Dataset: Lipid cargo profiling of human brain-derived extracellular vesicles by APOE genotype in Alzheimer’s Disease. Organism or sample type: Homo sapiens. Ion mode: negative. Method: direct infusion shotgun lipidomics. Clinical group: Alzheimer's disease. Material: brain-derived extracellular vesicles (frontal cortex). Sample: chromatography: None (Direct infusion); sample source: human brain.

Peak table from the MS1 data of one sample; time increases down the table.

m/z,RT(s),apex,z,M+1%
640.347,196,1.0e5,-,-
892.535,196,1.0e5,1,44
889.674,196,1.0e5,-,-
820.514,196,9.7e4,-,-
856.537,196,9.5e4,-,-
626.529,196,9.5e4,-,-
659.948,196,9.4e4,-,-
806.548,196,9.3e4,-,-
914.640,196,9.3e4,1,56
844.610,196,9.2e4,-,-
619.918,196,9.2e4,-,-
742.498,196,9.1e4,-,-
808.527,196,8.9e4,-,-
741.505,196,8.9e4,-,-
872.676,196,8.7e4,-,-
902.606,196,8.6e4,-,-
649.401,196,8.4e4,1,50
580.326,196,8.2e4,-,-
812.510,196,8.0e4,-,-
900.625,196,7.8e4,-,-
582.284,196,7.7e4,-,-
798.530,196,7.4e4,-,-
782.532,196,7.1e4,-,-
696.608,196,7.1e4,-,-
917.542,196,7.1e4,-,-
901.546,196,7.0e4,-,-
752.560,196,6.8e4,-,-
819.616,196,6.7e4,-,-
814.525,196,6.7e4,-,-
874.610,196,6.5e4,-,-
850.636,196,6.5e4,-,-
821.536,196,6.3e4,-,-
880.499,196,6.3e4,-,-
973.785,196,6.2e4,-,-
898.509,196,6.0e4,-,-
735.521,196,6.0e4,-,-
769.519,196,6.0e4,-,-
807.538,196,5.9e4,-,-
930.636,196,5.9e4,-,-
564.331,196,5.8e4,-,-
710.973,196,5.6e4,-,-
845.631,196,5.4e4,-,-
949.531,196,5.2e4,-,-
854.521,196,5.2e4,-,-
759.942,196,4.9e4,-,-
592.363,196,4.9e4,-,-
756.518,196,4.6e4,-,-
870.515,196,4.5e4,-,-
727.474,196,4.3e4,-,-
742.959,196,4.1e4,-,-
581.434,196,4.0e4,-,-
834.950,196,4.0e4,-,-
715.004,196,4.0e4,-,-
737.495,196,1.2e5,2,89
764.524,196,1.2e5,-,-
842.593,196,1.1e5,-,-
642.947,196,1.1e5,-,-
727.509,196,1.1e5,2,76
818.549,196,1.1e5,-,-
654.560,196,1.0e5,-,-
681.504,196,1.0e5,1,44
736.506,196,9.7e4,-,-
792.938,196,9.4e4,-,-
576.954,196,9.3e4,-,-
796.515,196,9.2e4,-,-
601.499,196,9.2e4,-,-
809.517,196,8.9e4,-,-
658.527,196,8.4e4,-,-
626.952,196,8.2e4,-,-
659.520,196,7.5e4,-,-
692.943,196,7.4e4,-,-
862.610,196,7.4e4,-,-
657.580,196,7.0e4,-,-
752.501,196,6.8e4,1,60
653.302,196,6.6e4,-,-
769.571,196,6.5e4,-,-
725.939,196,6.5e4,-,-
920.945,196,6.5e4,-,-
772.551,196,6.4e4,-,-
894.946,196,6.2e4,-,-
709.945,196,6.2e4,-,-
667.945,196,6.1e4,-,-
949.566,196,6.1e4,-,-
736.487,196,5.9e4,2,120
882.515,196,5.6e4,-,-
763.526,196,5.5e4,-,-
799.566,196,5.4e4,-,-
784.509,196,5.3e4,-,-
620.945,196,5.0e4,-,-
570.466,196,4.7e4,-,-
710.623,196,4.6e4,-,-
675.942,196,4.6e4,-,-
699.479,196,4.4e4,-,-
866.519,196,4.4e4,-,-
631.508,196,4.2e4,-,-
732.484,196,4.1e4,-,-
832.514,196,4.1e4,-,-
800.505,196,4.1e4,-,-
736.952,196,4.0e4,-,-
802.960,196,4.0e4,-,-
604.480,196,3.9e4,-,-
668.576,196,3.9e4,-,-
808.932,196,3.7e4,-,-
624.955,197,2.4e4,-,-
902.840,197,2.4e4,-,-
594.963,197,1.7e4,-,-
788.944,198,3.3e4,-,-
587.319,198,2.8e4,-,-
561.108,198,2.3e4,-,-
688.950,199,2.0e4,-,-
828.937,199,1.9e4,-,-
908.945,200,3.0e4,-,-
984.827,201,3.9e4,-,-
827.944,201,2.3e4,-,-
791.542,202,1.3e5,-,-
685.610,202,9.5e4,-,-
743.487,202,6.3e4,-,-
655.564,202,5.6e4,-,-
835.647,202,5.0e4,-,-
910.465,202,4.9e4,-,-
808.950,202,4.8e4,-,-
698.287,202,4.0e4,-,-
601.461,202,3.8e4,-,-
881.520,202,3.6e4,-,-
943.509,202,3.5e4,-,-
604.952,202,3.5e4,-,-
787.569,202,3.4e4,-,-
830.551,202,3.3e4,-,-
738.962,202,3.2e4,-,-
826.558,202,3.1e4,-,-
779.520,202,2.9e4,-,-
700.501,202,2.6e4,-,-
751.549,203,1.2e5,-,-
767.543,203,1.1e5,-,-
822.634,203,9.1e4,-,-
717.527,203,9.0e4,-,-
759.519,203,7.9e4,-,-
746.514,203,6.5e4,-,-
658.572,203,6.5e4,-,-
752.850,203,4.3e4,-,-
871.951,203,4.3e4,-,-
772.551,203,4.0e4,-,-
852.663,203,3.7e4,-,-
661.547,203,3.6e4,-,-
912.462,203,3.6e4,-,-
856.499,203,3.5e4,-,-
888.851,203,3.1e4,-,-
856.931,203,2.9e4,-,-
878.668,203,2.8e4,-,-
724.529,203,2.7e4,-,-
800.502,203,2.3e4,-,-
862.609,203,3.6e4,-,-
922.658,203,3.2e4,-,-
836.397,203,2.9e4,-,-
670.960,203,2.6e4,-,-
901.628,204,3.0e4,-,-
660.554,205,5.2e4,-,-
842.628,205,3.5e4,-,-
825.525,205,3.5e4,-,-
764.556,206,1.2e5,-,-
792.554,206,9.0e4,-,-
850.646,206,6.3e4,-,-
859.534,206,5.4e4,-,-
754.538,206,4.7e4,-,-
926.874,206,4.4e4,-,-
828.487,206,3.6e4,-,-
752.536,206,3.5e4,-,-
818.955,206,3.1e4,-,-
861.946,206,2.9e4,-,-
726.963,206,2.8e4,-,-
918.948,206,2.6e4,-,-
820.933,208,4.9e4,-,-
570.466,208,4.5e4,-,-
850.524,208,4.2e4,-,-
626.952,208,3.1e4,-,-
855.506,209,5.0e4,-,-
827.493,209,4.7e4,-,-
763.527,209,3.9e4,-,-
661.547,209,3.5e4,-,-
852.663,209,3.1e4,-,-
686.477,209,2.9e4,-,-
710.623,209,2.6e4,-,-
916.520,209,3.8e4,-,-
875.677,210,6.8e4,-,-
859.532,210,6.1e4,-,-
880.497,210,5.0e4,-,-
935.670,210,3.9e4,-,-
742.958,210,3.6e4,-,-
949.567,210,3.5e4,-,-
675.942,210,2.5e4,-,-
708.438,210,1.1e5,1,46
865.655,210,1.1e5,-,-
858.660,210,1.1e5,-,-
854.501,210,1.1e5,-,-
727.548,210,1.0e5,-,-
785.554,210,1.0e5,-,-
743.543,210,9.8e4,-,-
850.666,210,9.7e4,-,-
942.810,210,9.6e4,1,54
818.550,210,9.6e4,1,49
